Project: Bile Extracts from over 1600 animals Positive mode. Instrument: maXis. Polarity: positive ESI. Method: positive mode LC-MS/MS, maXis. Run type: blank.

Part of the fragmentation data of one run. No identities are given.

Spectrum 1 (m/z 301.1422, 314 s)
99.0463;19
102.0895;27
106.0864;43
110.1013;26
119.0874;19
153.0895;18
155.0138;17
284.2928;100

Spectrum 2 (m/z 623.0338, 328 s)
331.9554;10
393.9708;21
413.9804;17
415.9673;12
455.9867;19
475.9947;24
477.9880;39
540.0045;95
558.0198;32
623.0328;100

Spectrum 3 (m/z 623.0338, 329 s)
331.9556;17
393.9709;24
413.9787;14
415.9706;16
455.9897;24
475.9935;23
477.9875;50
540.0020;100
558.0132;37
623.0340;94

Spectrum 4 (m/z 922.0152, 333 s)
135.0088;9
146.9811;8
184.0755;13
301.1338;29
337.2749;33
503.1570;8
585.2173;8
625.4970;7
782.5575;7
922.0155;100

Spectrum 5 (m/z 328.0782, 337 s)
152.0679;84
153.0671;96
228.0934;44
233.0125;39
233.0400;100
234.0432;33
251.0431;37
252.0542;24
266.2553;18
328.0825;96

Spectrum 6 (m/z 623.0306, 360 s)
331.9496;10
393.9710;26
413.9806;19
415.9739;15
455.9858;18
475.9891;19
477.9888;37
540.0062;100
558.0211;31
623.0311;92

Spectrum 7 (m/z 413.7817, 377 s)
163.0166;18
184.0735;20
321.2096;11
337.2083;47
339.2186;100
340.2319;19
342.2361;10
357.2296;33
359.2151;12
359.2383;18

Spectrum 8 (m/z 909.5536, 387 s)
184.0722;36
283.0163;100
286.9884;7
337.2734;9
341.3069;9
627.4773;8
627.5392;15
649.5190;9
808.5948;7
909.5452;19

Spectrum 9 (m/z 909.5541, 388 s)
146.9884;8
184.0743;24
264.2582;6
283.0199;100
284.0271;10
286.9900;8
337.2782;10
339.2815;6
341.2257;6
649.5267;6

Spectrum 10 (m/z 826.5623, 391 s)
146.9850;16
184.0760;100
185.0774;9
187.1329;6
222.0092;10
341.3021;9
542.2440;6
627.4578;7
627.5391;24
628.5457;7

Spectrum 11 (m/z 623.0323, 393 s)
331.9479;15
393.9691;22
415.9743;13
455.9890;21
475.9946;25
477.9895;35
540.0057;100
541.0123;17
558.0148;32
623.0333;95

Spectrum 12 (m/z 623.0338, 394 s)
331.9545;17
393.9694;21
413.9681;14
455.9849;18
475.9853;21
477.9891;46
540.0063;97
541.0106;16
558.0139;38
623.0323;100

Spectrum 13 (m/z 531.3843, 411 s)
96.0692;4
184.0533;8
184.0769;18
241.0535;4
243.9935;4
264.1194;4
339.2207;6
340.2161;5
506.3717;5
531.3875;100

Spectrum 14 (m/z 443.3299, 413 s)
132.1013;4
145.0148;4
184.0742;5
186.0813;4
212.9830;4
339.2224;4
353.1592;4
401.1834;4
443.3264;100

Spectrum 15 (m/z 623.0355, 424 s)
351.9603;14
393.9711;19
413.9739;18
415.9728;16
455.9911;18
475.9933;24
477.9872;42
540.0042;100
558.0189;36
623.0342;86

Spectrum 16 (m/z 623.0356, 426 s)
393.9721;20
413.9765;18
415.9720;15
455.9891;22
475.9904;26
477.9898;37
540.0056;100
541.0033;14
558.0187;26
623.0322;92

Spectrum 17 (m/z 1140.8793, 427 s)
146.9822;12
627.5331;9
751.5192;20
752.5318;11
808.5831;21
809.5855;14
810.4774;8
810.5950;100
811.6019;45
812.6017;12

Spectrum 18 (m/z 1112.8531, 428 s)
146.9828;16
184.0740;39
599.5048;18
723.4759;35
723.5069;33
724.5137;17
781.6225;25
782.5695;100
783.5717;57
784.5793;26

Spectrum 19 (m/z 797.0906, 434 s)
146.9826;10
184.0746;100
185.0768;6
627.5343;4
722.5574;3
751.5302;3
752.5306;3
782.5624;4
783.5770;4
788.6105;4

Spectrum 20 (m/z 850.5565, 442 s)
146.9823;33
184.0728;100
598.5492;14
599.5024;15
722.5515;15
723.4985;22
724.5157;11
781.6356;14
782.5694;31
783.5803;12

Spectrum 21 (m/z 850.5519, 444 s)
146.9834;53
184.0736;100
599.4960;14
600.5089;14
722.5402;14
723.4880;11
724.4872;12
781.6231;13
782.5663;31
783.5607;13

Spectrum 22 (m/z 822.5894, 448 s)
146.9807;33
184.0748;100
186.0791;8
222.0162;11
627.5378;7
638.5838;8
639.5233;7
640.5166;7
765.5014;6
822.5960;10

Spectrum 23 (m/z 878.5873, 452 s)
146.9819;100
184.0736;36
627.5311;33
628.5261;20
751.5164;47
752.5204;20
808.5872;25
810.5103;17
810.6029;73
811.5983;48

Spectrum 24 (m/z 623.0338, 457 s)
184.0752;12
393.9713;28
413.9727;22
415.9705;17
455.9791;19
475.9853;23
477.9868;35
540.0035;100
558.0185;28
623.0276;85

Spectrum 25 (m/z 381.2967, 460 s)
96.0899;3
124.9977;6
184.0045;3
184.0752;100
185.0826;8
264.2661;54
265.2645;11
312.3283;2
313.3303;2
381.2971;7

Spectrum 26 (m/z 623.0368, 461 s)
351.9611;15
393.9639;19
413.9727;13
415.9748;18
475.9910;22
477.9877;36
540.0070;100
541.0074;14
558.0140;27
623.0346;81

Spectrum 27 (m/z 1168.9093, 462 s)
146.9816;21
184.0743;56
751.5254;29
752.5281;16
782.5602;13
808.5794;30
809.5886;15
810.5953;100
811.6003;50
812.5891;14

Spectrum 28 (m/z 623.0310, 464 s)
351.9557;18
393.9708;26
413.9782;18
415.9743;17
455.9905;25
475.9895;28
477.9912;44
540.0063;100
558.0156;38
623.0320;97

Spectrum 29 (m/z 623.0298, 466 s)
393.9674;21
413.9727;17
415.9718;14
455.9941;18
475.9951;24
477.9840;41
540.0056;100
541.0107;12
558.0217;27
623.0293;75

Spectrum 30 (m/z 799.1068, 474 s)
146.9831;11
184.0744;100
185.0758;4
603.5303;3
627.5181;3
751.5256;4
782.5604;5
788.6089;6
796.5825;3
797.5842;2

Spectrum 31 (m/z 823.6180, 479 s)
146.9824;34
184.0742;100
185.0745;9
222.0176;11
763.5289;16
764.5096;9
810.5587;11
810.5968;15
811.6141;11
823.6168;14

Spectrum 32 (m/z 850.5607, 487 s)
146.9836;42
184.0739;100
598.5618;14
722.5450;25
723.4964;17
723.5577;14
781.5913;13
781.6268;15
782.5671;39
783.5773;12

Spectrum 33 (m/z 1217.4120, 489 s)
184.0757;19
781.6187;17
788.6216;19
808.5731;45
809.5969;32
810.6021;100
811.5944;39
812.6053;18
836.6155;42
837.6107;25

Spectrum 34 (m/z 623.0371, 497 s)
393.9713;25
413.9764;18
415.9658;20
455.9646;14
475.9984;20
477.9902;34
540.0061;100
540.9980;13
558.0247;33
623.0353;83

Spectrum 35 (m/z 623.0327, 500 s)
184.0799;18
331.9504;19
393.9662;32
413.9733;31
455.9794;42
475.9930;27
477.9854;60
540.0121;100
558.0181;44
623.0366;77

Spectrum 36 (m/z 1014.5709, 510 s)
146.9817;34
184.0743;15
751.5287;34
752.5273;16
808.5848;33
809.5779;17
810.4977;16
810.6032;100
811.6005;45
812.6075;17

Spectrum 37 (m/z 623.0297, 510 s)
393.9769;42
413.9763;23
415.9714;17
455.9832;23
475.9913;18
477.9888;26
540.0013;94
557.9806;18
558.0156;35
623.0381;100

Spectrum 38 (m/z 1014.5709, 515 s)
146.9825;31
184.0747;29
627.5192;20
751.5020;20
751.5350;21
752.5248;27
808.5886;43
809.5812;21
810.5967;100
811.6047;46

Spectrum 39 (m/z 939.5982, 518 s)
146.9819;16
184.0711;10
305.9859;6
627.5666;7
628.5206;6
751.5207;13
808.5868;10
810.5918;13
811.5955;10
939.5988;100

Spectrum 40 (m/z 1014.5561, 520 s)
146.9869;42
184.0721;17
627.5297;25
749.5054;19
751.5284;28
752.5366;19
808.5692;22
810.5923;100
811.6024;50
812.6169;15

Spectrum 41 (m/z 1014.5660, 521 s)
184.0753;11
808.5797;24
809.6108;12
810.6042;100
811.6042;54
812.5934;17
813.5966;9
878.5072;8
878.5807;22
879.5919;14

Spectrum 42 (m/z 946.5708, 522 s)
146.9829;81
605.5479;22
627.5372;27
628.5168;15
751.5254;36
752.5292;14
808.5872;21
809.5865;10
810.5987;100
811.6016;36

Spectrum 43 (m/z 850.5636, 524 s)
146.9837;100
184.0741;61
598.5424;33
598.5588;38
599.4860;25
722.5391;42
723.4977;31
781.6067;42
782.5677;51
783.5746;22

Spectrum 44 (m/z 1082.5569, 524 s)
146.9804;27
184.0738;16
749.5133;9
751.5200;27
752.5156;15
808.5791;30
809.5814;13
810.4601;11
810.5843;100
811.6010;57

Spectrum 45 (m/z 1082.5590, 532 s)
146.9864;18
627.5260;11
751.5394;21
752.5218;13
808.5744;33
809.5904;13
810.6000;100
811.6098;44
812.6004;18
878.5927;13

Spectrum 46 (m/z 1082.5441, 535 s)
146.9826;15
627.5297;16
751.4557;12
751.5256;21
808.5693;16
809.6027;14
810.5928;100
811.5457;13
811.6010;44
812.6120;15

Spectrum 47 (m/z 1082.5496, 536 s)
146.9826;13
627.5256;19
751.4680;12
751.5372;23
808.5832;28
809.5843;19
810.4946;17
810.6008;100
811.6030;57
812.6011;19

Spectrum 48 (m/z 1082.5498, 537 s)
146.9847;14
184.0784;14
627.5165;11
628.5390;11
751.4637;13
751.5297;25
752.5251;12
808.5872;21
810.5978;100
811.6049;37

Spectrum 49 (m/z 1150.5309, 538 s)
184.0755;13
751.5106;14
781.6232;10
808.5865;28
810.4794;10
810.5949;100
811.5933;57
812.6074;18
878.5699;13
878.6113;10

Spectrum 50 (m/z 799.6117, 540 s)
146.9837;27
184.0743;100
459.2506;16
613.5161;12
614.5124;12
737.5024;13
738.5177;11
739.5250;8
796.5912;29
797.5912;29

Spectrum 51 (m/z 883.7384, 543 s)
146.9840;35
283.0190;100
345.2365;29
601.4695;23
603.5332;13
627.4930;24
628.5350;22
753.5279;15
811.6125;26
812.5969;15

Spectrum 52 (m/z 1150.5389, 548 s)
751.4801;11
751.5314;20
808.5703;24
809.5590;10
809.6016;10
810.5969;100
811.6085;51
812.6082;20
878.5889;10
879.5959;12

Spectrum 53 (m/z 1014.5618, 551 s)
146.9831;31
627.5112;17
627.5384;20
751.5248;14
752.5289;30
808.5826;30
810.6014;100
811.5340;18
811.5931;36
812.6068;14

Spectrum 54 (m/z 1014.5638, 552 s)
146.9802;26
627.5317;13
751.5319;20
752.5329;15
808.5831;20
809.5864;15
810.5956;100
811.6024;47
812.5748;11
812.6199;10

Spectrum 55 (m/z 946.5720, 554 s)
146.9833;63
627.5291;43
628.5241;18
751.5182;46
752.5207;16
808.5724;20
809.5966;18
810.5956;100
811.5978;44
943.7922;19

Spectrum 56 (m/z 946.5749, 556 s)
146.9818;53
627.4960;20
627.5402;27
751.5255;37
752.5293;19
808.5559;22
810.6016;100
811.6016;52
812.6225;14
943.7935;23

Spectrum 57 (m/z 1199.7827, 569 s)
219.1571;2
362.9008;1
768.5598;1
808.5894;1
810.5964;4
811.6151;1
1197.6174;1
1197.7554;5
1199.7812;100

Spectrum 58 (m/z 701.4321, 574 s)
158.9666;17
226.9547;44
331.1910;27
362.9295;8
645.2495;14
645.3687;100
646.3644;35
647.3766;11
699.4957;6
699.6036;7

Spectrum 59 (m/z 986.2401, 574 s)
226.9549;10
299.0627;11
431.0930;10
722.5605;10
781.6089;10
782.5619;23
783.5782;12
810.5519;12
811.6024;11
986.2411;100

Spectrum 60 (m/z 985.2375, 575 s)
146.9745;19
226.9485;16
239.1017;22
241.0971;10
355.0725;14
416.0407;11
627.5035;10
781.6141;16
810.5917;18
985.2441;100
